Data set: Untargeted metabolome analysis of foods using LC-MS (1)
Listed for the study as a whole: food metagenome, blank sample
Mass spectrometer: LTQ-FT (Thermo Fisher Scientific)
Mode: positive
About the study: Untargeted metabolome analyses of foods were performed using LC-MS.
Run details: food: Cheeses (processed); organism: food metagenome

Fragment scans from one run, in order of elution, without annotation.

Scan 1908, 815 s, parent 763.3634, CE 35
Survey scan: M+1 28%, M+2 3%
242.2192 : 1
245.1635 : 1
260.0925 : 3
261.1518 : 2
278.1797 : 3
312.0835 : 1
340.1960 : 1
358.0634 : 7
370.2611 : 2
406.3011 : 5
450.1979 : 3
468.2167 : 4
486.3210 : 6
502.3409 : 1
519.4439 : 26
560.3450 : 1
578.4005 : 3
579.4440 : 2
596.4009 : 25
597.3621 : 2
614.4509 : 24
634.2579 : 2
698.8417 : 1
727.4287 : 3
728.4395 : 4
745.3920 : 100
746.4404 : 7

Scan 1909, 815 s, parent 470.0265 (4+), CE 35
412.8011 : 8
430.5171 : 6
437.4592 : 30
506.8654 : 3
549.9947 : 60
583.0265 : 100
584.2576 : 1
1826.2419 : 2

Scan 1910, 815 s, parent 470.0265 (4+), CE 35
412.8030 : 9
430.3983 : 6
433.2984 : 2
437.4117 : 29
438.3014 : 1
439.0392 : 1
549.8769 : 68
573.6530 : 1
582.9045 : 100
583.5715 : 2
647.4854 : 1

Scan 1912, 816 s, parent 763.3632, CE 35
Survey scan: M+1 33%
245.1121 : 2
260.1713 : 3
261.1711 : 2
278.1099 : 3
312.0078 : 1
339.9975 : 1
358.2007 : 5
370.3218 : 1
406.3518 : 6
450.3387 : 3
468.2132 : 5
486.3060 : 5
519.3293 : 25
578.4539 : 4
579.3167 : 1
596.4031 : 23
614.5098 : 21
634.5617 : 2
698.8063 : 3
727.4131 : 3
728.3969 : 4
745.4085 : 100
746.4846 : 8

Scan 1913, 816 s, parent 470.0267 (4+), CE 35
412.8330 : 8
430.4696 : 5
437.4898 : 31
458.6057 : 1
461.1847 : 1
507.0579 : 2
550.0120 : 53
577.1452 : 2
583.0552 : 100
587.4858 : 1

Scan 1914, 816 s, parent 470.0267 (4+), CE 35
412.6949 : 10
426.0471 : 3
430.4142 : 7
431.7738 : 1
437.4057 : 28
460.8549 : 1
506.9343 : 3
549.9344 : 67
573.5676 : 1
577.0263 : 1
582.9555 : 100
583.6096 : 2
587.5513 : 2

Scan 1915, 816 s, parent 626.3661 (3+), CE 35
519.4733 : 2
544.1876 : 1
545.1706 : 1
550.1011 : 18
562.2255 : 2
567.8130 : 2
573.6915 : 7
577.1065 : 7
583.1096 : 100
585.3542 : 4
614.6746 : 4
615.5751 : 1
647.2141 : 12
648.1171 : 2
680.1276 : 1
759.8063 : 4
760.8414 : 2
815.8000 : 2
824.3922 : 12
825.2368 : 2
873.8730 : 2

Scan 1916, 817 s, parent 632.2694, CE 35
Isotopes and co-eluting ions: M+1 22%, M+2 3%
247.0766 : 5
264.0815 : 12
351.3374 : 3
369.1638 : 21
370.2073 : 5
375.2372 : 4
392.2454 : 10
448.2255 : 3
465.3254 : 22
466.2924 : 23
467.3589 : 4
483.2974 : 38
484.3336 : 16
501.3922 : 9
502.4561 : 2
522.1430 : 2
538.3378 : 4
539.3868 : 9
540.3642 : 4
549.3892 : 3
567.5989 : 2
579.3566 : 3
587.2696 : 2
597.3181 : 17
598.4053 : 9
614.5322 : 40
615.3355 : 100
616.2964 : 47

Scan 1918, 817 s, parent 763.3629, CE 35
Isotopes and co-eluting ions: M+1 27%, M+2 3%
227.0747 : 1
242.2073 : 1
260.1600 : 2
261.2470 : 1
278.2356 : 3
340.1370 : 1
358.1705 : 6
370.3514 : 2
406.4063 : 6
450.4221 : 3
468.3059 : 4
485.7267 : 2
486.3682 : 5
519.4684 : 27
578.4673 : 4
579.4969 : 2
596.4230 : 25
597.4891 : 2
614.4636 : 27
698.6345 : 3
699.2751 : 1
727.4487 : 2
728.5398 : 2
745.3978 : 100
746.5074 : 6

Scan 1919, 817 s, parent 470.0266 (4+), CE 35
412.7008 : 10
426.1595 : 1
430.4238 : 6
433.3156 : 1
437.4390 : 27
438.2597 : 2
506.9642 : 3
550.0172 : 64
577.2538 : 2
583.0389 : 100
584.0645 : 1
587.7896 : 1
1873.8361 : 1

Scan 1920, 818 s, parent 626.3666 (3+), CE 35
365.3701 : 2
506.9545 : 2
519.4670 : 2
543.7896 : 1
550.1056 : 24
562.0822 : 1
567.7554 : 1
573.7842 : 8
577.0034 : 5
577.7343 : 4
583.1037 : 100
585.4050 : 3
587.5918 : 1
611.3470 : 1
614.8854 : 5
647.3531 : 13
680.1473 : 2
759.8192 : 4
824.3369 : 10
825.0730 : 3
873.9180 : 4

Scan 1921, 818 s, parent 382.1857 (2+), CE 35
235.1074 : 2
253.1470 : 1
278.1399 : 5
294.5784 : 1
312.1193 : 6
320.1946 : 1
326.0812 : 5
340.0026 : 15
355.8095 : 1
364.3205 : 14
365.3435 : 3
366.2699 : 1
373.2036 : 100
374.4146 : 1
389.2659 : 6
406.2230 : 29
468.2842 : 4
506.0545 : 2
519.4980 : 2
578.4200 : 3
596.3536 : 10

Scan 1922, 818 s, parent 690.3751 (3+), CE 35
357.2238 : 13
433.3192 : 11
453.2873 : 17
516.3202 : 13
558.2466 : 13
567.4302 : 12
570.7017 : 20
584.4105 : 45
585.4291 : 18
626.6282 : 24
640.9581 : 25
671.5154 : 48
672.5533 : 49
1858.2449 : 15
1880.4104 : 15
1920.4171 : 13
1922.5490 : 15
1932.8690 : 38
1942.4896 : 16
1957.4583 : 19
1967.4548 : 55
1968.6615 : 17
1973.5909 : 16
1976.9730 : 17
1981.2916 : 41
1994.3523 : 23
1998.1693 : 12
1998.8376 : 100

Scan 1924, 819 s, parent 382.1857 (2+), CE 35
150.0279 : 1
260.2341 : 2
278.2008 : 7
312.1626 : 6
326.1123 : 5
340.0060 : 20
364.0813 : 9
364.7871 : 7
373.2216 : 100
373.8311 : 7
375.1029 : 1
389.2010 : 7
406.3423 : 27
468.2878 : 4
519.3701 : 2
578.3481 : 2
596.4034 : 12

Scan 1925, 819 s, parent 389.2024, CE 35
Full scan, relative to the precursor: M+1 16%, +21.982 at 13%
146.9610 : 4
147.9675 : 4
215.0320 : 11
243.0687 : 100
277.2323 : 2
353.2399 : 1
354.1576 : 1
371.1640 : 24
372.2359 : 32

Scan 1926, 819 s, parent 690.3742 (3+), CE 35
594.0617 : 5
642.0273 : 6
672.5635 : 6
673.4963 : 3
682.0630 : 7
856.3096 : 5
1863.4548 : 10
1886.6321 : 3
1892.7975 : 7
1894.1536 : 15
1903.3793 : 14
1924.1949 : 12
1927.1946 : 3
1929.7518 : 4
1932.1710 : 3
1947.1974 : 3
1950.2882 : 3
1953.2399 : 14
1958.0358 : 4
1959.5529 : 4
1971.7733 : 49
1975.8700 : 3
1980.6536 : 31
1982.3884 : 7
1984.7131 : 11
1987.6212 : 28
1988.5367 : 9
1994.1083 : 100

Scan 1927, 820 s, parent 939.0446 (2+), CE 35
364.2286 : 16
454.3526 : 13
585.3165 : 36
815.3749 : 21
824.2971 : 71
839.6018 : 12
857.6391 : 43
859.8580 : 21
864.9804 : 56
873.5827 : 100
874.2811 : 48
883.4589 : 15
921.5005 : 52
922.1653 : 18
930.3306 : 32
976.9294 : 13
994.6933 : 20
1020.5237 : 30
1122.8186 : 19
1275.1268 : 14
1275.8373 : 12
1292.8550 : 78
1293.9645 : 47
1358.7700 : 26
1495.8389 : 48
1496.9211 : 28
1623.9823 : 32
1625.0458 : 18

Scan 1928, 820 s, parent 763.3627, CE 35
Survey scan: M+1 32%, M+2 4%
242.1754 : 2
260.0260 : 2
261.1334 : 2
278.1519 : 5
358.1577 : 5
370.2916 : 3
406.1381 : 4
407.3726 : 3
450.3598 : 3
468.2417 : 6
469.3071 : 4
485.5454 : 2
486.3161 : 5
487.4501 : 4
519.3499 : 22
520.3600 : 15
560.4093 : 2
578.5504 : 2
579.4707 : 4
596.4711 : 22
597.4288 : 20
614.4064 : 20
615.4385 : 20
728.2250 : 4
729.5558 : 4
745.4379 : 79
746.4314 : 100
747.4282 : 8

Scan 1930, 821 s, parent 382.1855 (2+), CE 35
150.0440 : 2
229.0432 : 1
278.0002 : 5
312.1884 : 6
317.4733 : 2
326.0649 : 5
339.9981 : 20
364.3928 : 14
373.2370 : 100
373.8532 : 4
389.2809 : 8
406.2882 : 26
414.2190 : 1
468.3327 : 3
535.4199 : 3
578.4262 : 3
596.3579 : 11
614.5312 : 1

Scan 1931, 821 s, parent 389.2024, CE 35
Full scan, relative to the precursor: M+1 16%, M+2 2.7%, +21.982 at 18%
129.9847 : 1
146.9463 : 6
148.0726 : 4
215.2030 : 13
243.0944 : 100
277.0888 : 3
354.2963 : 1
371.1913 : 50
372.2264 : 29
381.2070 : 1

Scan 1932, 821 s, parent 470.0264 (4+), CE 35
412.7484 : 10
430.5930 : 8
437.5316 : 39
438.7031 : 1
461.2650 : 1
506.9220 : 2
550.0598 : 56
550.9765 : 1
577.0876 : 2
583.0458 : 100
584.0048 : 3
587.6920 : 2

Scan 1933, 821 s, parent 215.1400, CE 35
71.9919 : 1
115.9336 : 100
196.9830 : 2

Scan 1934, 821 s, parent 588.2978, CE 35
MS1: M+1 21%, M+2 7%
226.1570 : 11
244.1578 : 30
285.0963 : 5
327.2584 : 15
343.1562 : 8
358.1894 : 6
359.1614 : 10
366.2291 : 5
376.2650 : 34
384.1848 : 53
385.2568 : 6
402.2285 : 95
411.1934 : 4
428.2601 : 11
439.2697 : 16
456.3314 : 100
489.4319 : 7
501.7382 : 10
506.4133 : 4
520.5583 : 6
530.6432 : 4
539.0303 : 25
553.4717 : 4
554.3339 : 4
570.2509 : 34
571.3648 : 61
579.3568 : 9
579.9680 : 17

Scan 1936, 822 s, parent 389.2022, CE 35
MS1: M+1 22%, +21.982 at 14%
129.8354 : 2
147.0170 : 6
148.0076 : 4
197.1252 : 1
215.1392 : 12
243.0329 : 100
259.1052 : 1
277.2117 : 3
354.2933 : 1
371.1736 : 45
372.2049 : 24
380.4096 : 1
381.4136 : 1

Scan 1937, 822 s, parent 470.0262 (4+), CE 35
412.6862 : 8
426.2893 : 1
430.5834 : 7
437.5597 : 32
438.9169 : 1
506.9327 : 2
550.1228 : 61
573.5836 : 1
577.1346 : 2
583.1074 : 100
587.7502 : 1

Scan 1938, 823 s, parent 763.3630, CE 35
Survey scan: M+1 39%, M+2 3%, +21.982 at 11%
260.0770 : 4
261.1447 : 3
278.0811 : 2
358.0860 : 7
359.0715 : 4
370.3236 : 2
406.2872 : 6
407.3409 : 3
450.2318 : 3
468.2695 : 4
469.3555 : 4
485.4978 : 3
486.2938 : 8
487.2541 : 3
519.4094 : 23
520.4603 : 16
578.5922 : 3
579.4337 : 4
596.4003 : 21
597.4332 : 21
614.4141 : 19
615.4174 : 19
648.3882 : 3
728.5457 : 5
729.4936 : 5
745.4030 : 80
746.4468 : 100
747.3979 : 7

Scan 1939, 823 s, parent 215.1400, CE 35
69.9459 : 1
71.9382 : 1
115.9380 : 100
197.0996 : 1

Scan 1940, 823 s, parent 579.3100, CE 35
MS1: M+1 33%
186.1162 : 25
235.1358 : 3
244.2225 : 5
247.1129 : 4
276.2745 : 5
298.2158 : 2
304.1116 : 7
333.3010 : 29
343.3267 : 7
365.1846 : 3
414.3314 : 12
432.2371 : 26
450.3326 : 7
459.4548 : 2
463.3819 : 3
480.3385 : 8
505.1261 : 2
509.9153 : 22
510.8618 : 3
520.8250 : 3
529.5745 : 5
530.9658 : 8
543.4135 : 5
544.4765 : 7
560.3603 : 2
561.5060 : 21
569.5461 : 100
570.5300 : 8

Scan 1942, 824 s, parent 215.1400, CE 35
71.9839 : 2
115.9175 : 100
197.0245 : 2

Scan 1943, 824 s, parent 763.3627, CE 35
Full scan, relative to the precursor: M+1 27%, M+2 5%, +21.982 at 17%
242.1546 : 2
260.1230 : 4
261.0486 : 3
278.1413 : 3
312.0436 : 3
358.2040 : 6
406.3127 : 5
468.3663 : 5
469.1031 : 2
485.4334 : 3
486.2316 : 9
519.3535 : 27
520.3740 : 9
578.5540 : 5
579.4443 : 2
596.4618 : 25
597.3881 : 11
614.4990 : 20
615.4747 : 10
616.3107 : 3
618.4824 : 2
634.4175 : 2
648.3950 : 3
727.6033 : 3
728.4105 : 4
745.3929 : 100
746.3967 : 63
747.5366 : 6

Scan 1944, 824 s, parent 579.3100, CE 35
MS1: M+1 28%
186.1454 : 28
219.1459 : 6
227.7985 : 4
244.0944 : 11
247.0020 : 11
276.2507 : 5
304.0024 : 11
333.3076 : 41
343.2737 : 7
365.0652 : 5
414.2236 : 21
432.2589 : 49
450.4280 : 10
456.9800 : 7
480.4320 : 9
505.3961 : 10
509.9538 : 15
510.8461 : 5
512.3694 : 5
529.8397 : 13
531.2753 : 10
539.7235 : 6
543.4557 : 7
544.5782 : 17
560.9351 : 17
561.7029 : 13
569.4412 : 100
570.0687 : 49

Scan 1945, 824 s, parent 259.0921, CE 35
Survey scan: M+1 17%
128.0868 : 1
130.0052 : 100
211.1315 : 1
213.2069 : 2
218.0752 : 1
223.0228 : 2
226.9739 : 1
241.0912 : 21

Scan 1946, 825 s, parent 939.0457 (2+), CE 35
364.4249 : 30
585.4593 : 35
647.0714 : 12
729.6935 : 13
759.7123 : 13
815.2761 : 19
824.4135 : 38
857.7575 : 36
858.7982 : 15
859.9553 : 18
864.9669 : 53
873.6296 : 100
874.2746 : 51
921.7861 : 59
930.1421 : 19
994.6671 : 23
1020.6069 : 25
1122.7351 : 22
1274.9103 : 12
1292.8843 : 99
1293.8873 : 32
1358.7753 : 24
1359.8820 : 12
1495.8549 : 56
1496.8041 : 23
1624.1681 : 40
1625.1437 : 12
1877.9270 : 18

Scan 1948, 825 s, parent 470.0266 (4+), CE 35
412.7627 : 9
430.4809 : 6
432.9407 : 2
437.5152 : 27
506.9193 : 2
550.0900 : 62
573.8298 : 1
577.2991 : 1
583.0869 : 100
1858.1360 : 2

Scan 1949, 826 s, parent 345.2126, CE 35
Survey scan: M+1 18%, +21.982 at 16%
133.0178 : 16
185.1369 : 11
213.0529 : 100
246.0749 : 2
327.0418 : 2
328.1772 : 2
335.8945 : 1

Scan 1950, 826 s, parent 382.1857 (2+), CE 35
150.0392 : 1
201.0138 : 2
229.1192 : 2
278.0936 : 4
312.1505 : 4
326.1029 : 4
326.7588 : 1
340.0082 : 15
341.1181 : 3
349.7173 : 1
364.1421 : 6
364.9447 : 5
373.2940 : 100
374.4519 : 2
389.2735 : 3
406.2235 : 18
407.4205 : 3
468.2764 : 4
535.3304 : 5
536.2508 : 1
596.3280 : 9
597.4480 : 1

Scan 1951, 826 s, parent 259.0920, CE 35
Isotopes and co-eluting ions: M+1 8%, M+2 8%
129.9904 : 100
241.1166 : 8

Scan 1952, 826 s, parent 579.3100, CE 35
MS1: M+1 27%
186.0753 : 29
244.1794 : 5
245.1964 : 3
276.2664 : 5
304.0925 : 11
333.3215 : 33
343.2744 : 6
365.3344 : 4
414.3648 : 18
432.2784 : 33
446.7305 : 5
450.2249 : 7
462.8297 : 4
465.6853 : 3
480.3060 : 12
481.3215 : 4
505.2047 : 3
509.8013 : 12
510.5532 : 9
529.5740 : 5
530.4513 : 4
531.1794 : 4
543.4950 : 7
544.4162 : 12
560.3590 : 5
561.3135 : 27
569.5889 : 100
570.5471 : 9

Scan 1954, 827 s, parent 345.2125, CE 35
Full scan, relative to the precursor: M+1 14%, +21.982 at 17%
133.0316 : 15
185.1334 : 12
213.0811 : 100
246.2239 : 2
327.1826 : 2
328.2974 : 2

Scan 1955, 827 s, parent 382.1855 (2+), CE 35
149.9927 : 1
201.1129 : 2
229.1217 : 2
278.1105 : 4
312.1470 : 3
326.2025 : 4
339.9836 : 16
341.0001 : 2
364.0934 : 4
364.8074 : 8
373.3025 : 100
374.4055 : 2
389.1616 : 4
406.2414 : 19
407.2857 : 3
468.3159 : 3
519.1899 : 1
535.3427 : 6
578.4877 : 1
596.4150 : 9
597.4642 : 2
616.2686 : 2

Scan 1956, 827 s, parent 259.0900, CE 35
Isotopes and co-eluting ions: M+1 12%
129.9395 : 100
203.1040 : 2
212.9842 : 1
241.1098 : 7
250.7807 : 9

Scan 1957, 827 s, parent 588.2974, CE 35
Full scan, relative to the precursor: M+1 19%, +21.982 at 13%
187.0529 : 2
244.0455 : 6
285.2108 : 4
303.0377 : 3
327.1713 : 2
356.2525 : 5
357.9443 : 3
366.2524 : 7
374.1456 : 2
376.1949 : 8
384.1828 : 41
402.2300 : 100
414.4857 : 3
428.2600 : 3
439.2108 : 4
456.2280 : 31
492.4561 : 2
501.5148 : 11
505.9385 : 2
525.1681 : 2
538.8595 : 4
539.7385 : 6
549.6870 : 2
570.2179 : 11
571.2171 : 21
575.9390 : 2
579.2515 : 8
579.9070 : 10

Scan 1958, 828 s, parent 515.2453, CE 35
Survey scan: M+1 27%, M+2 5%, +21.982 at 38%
154.9855 : 1
204.8927 : 1
302.1549 : 100
368.1416 : 1
441.0443 : 1
498.1760 : 3

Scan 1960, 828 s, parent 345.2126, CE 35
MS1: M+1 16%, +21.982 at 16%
132.9990 : 17
185.0251 : 13
212.9770 : 100
246.0996 : 2
327.2133 : 2

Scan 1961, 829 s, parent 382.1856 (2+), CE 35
201.1474 : 2
228.9711 : 3
278.0946 : 5
312.1199 : 3
326.1019 : 4
339.9961 : 14
341.0475 : 2
364.5089 : 8
365.3156 : 1
373.2932 : 100
374.3272 : 1
375.0759 : 1
389.1979 : 6
406.3036 : 20
407.3328 : 2
468.1781 : 3
519.4359 : 2
535.4030 : 6
596.3719 : 8
597.5164 : 1
616.3371 : 2

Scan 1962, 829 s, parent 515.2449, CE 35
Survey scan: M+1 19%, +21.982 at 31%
284.1417 : 1
302.1638 : 100
368.0589 : 2
480.3320 : 1
498.1492 : 3

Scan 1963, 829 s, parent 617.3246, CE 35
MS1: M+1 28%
251.2067 : 3
269.1063 : 3
286.3288 : 4
288.1871 : 14
304.2144 : 10
371.2430 : 2
382.4015 : 3
399.4193 : 3
400.3774 : 2
417.3065 : 100
418.3196 : 2
458.5399 : 2
469.4883 : 3
486.2513 : 11
487.1154 : 2
504.4597 : 44
553.3116 : 8
554.4017 : 2
559.0372 : 3
567.5960 : 10
568.5364 : 4
582.4811 : 5
594.6071 : 2
598.4856 : 6
599.4334 : 18
600.3881 : 16
602.1242 : 3
607.7639 : 2

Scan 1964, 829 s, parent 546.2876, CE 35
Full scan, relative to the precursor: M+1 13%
203.0102 : 3
241.2490 : 9
269.0604 : 8
286.1620 : 12
288.2798 : 19
304.2470 : 5
332.1099 : 19
371.3138 : 12
380.2904 : 7
382.2653 : 10
387.2374 : 4
397.2636 : 8
398.2259 : 4
399.2794 : 18
414.2456 : 3
415.2957 : 33
416.4093 : 15
417.3824 : 100
433.2665 : 55
487.1957 : 6
496.8171 : 14
510.4550 : 4
511.3468 : 12
527.7696 : 21
528.4120 : 84
529.3737 : 83
530.3566 : 8
536.9628 : 6

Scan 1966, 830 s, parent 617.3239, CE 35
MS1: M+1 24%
269.2068 : 2
286.2148 : 2
288.3170 : 9
304.2362 : 11
365.3128 : 2
382.3340 : 2
399.4196 : 3
403.3035 : 2
417.3304 : 100
458.3311 : 2
468.1087 : 2
469.2650 : 4
470.3856 : 2
486.3720 : 10
502.3701 : 2
504.3633 : 50
553.1494 : 6
558.5331 : 2
567.5388 : 15
568.5104 : 4
580.2415 : 1
581.3840 : 3
582.3856 : 7
598.5118 : 4
599.4216 : 15
600.4213 : 14
602.1849 : 2
608.3259 : 2

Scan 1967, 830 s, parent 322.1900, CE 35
111.9064 : 2
120.0710 : 2
139.9446 : 2
157.0193 : 9
158.1303 : 7
175.1405 : 17
190.0514 : 14
217.1483 : 2
223.9447 : 1
260.2780 : 1
263.2585 : 12
276.2142 : 2
287.2564 : 9
288.3604 : 3
293.2834 : 2
304.3168 : 27
305.2318 : 100
312.7466 : 4

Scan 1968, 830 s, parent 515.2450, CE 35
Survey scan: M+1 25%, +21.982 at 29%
302.1904 : 100
312.1313 : 1
480.1728 : 1
497.2671 : 3
498.1873 : 2
505.5168 : 1
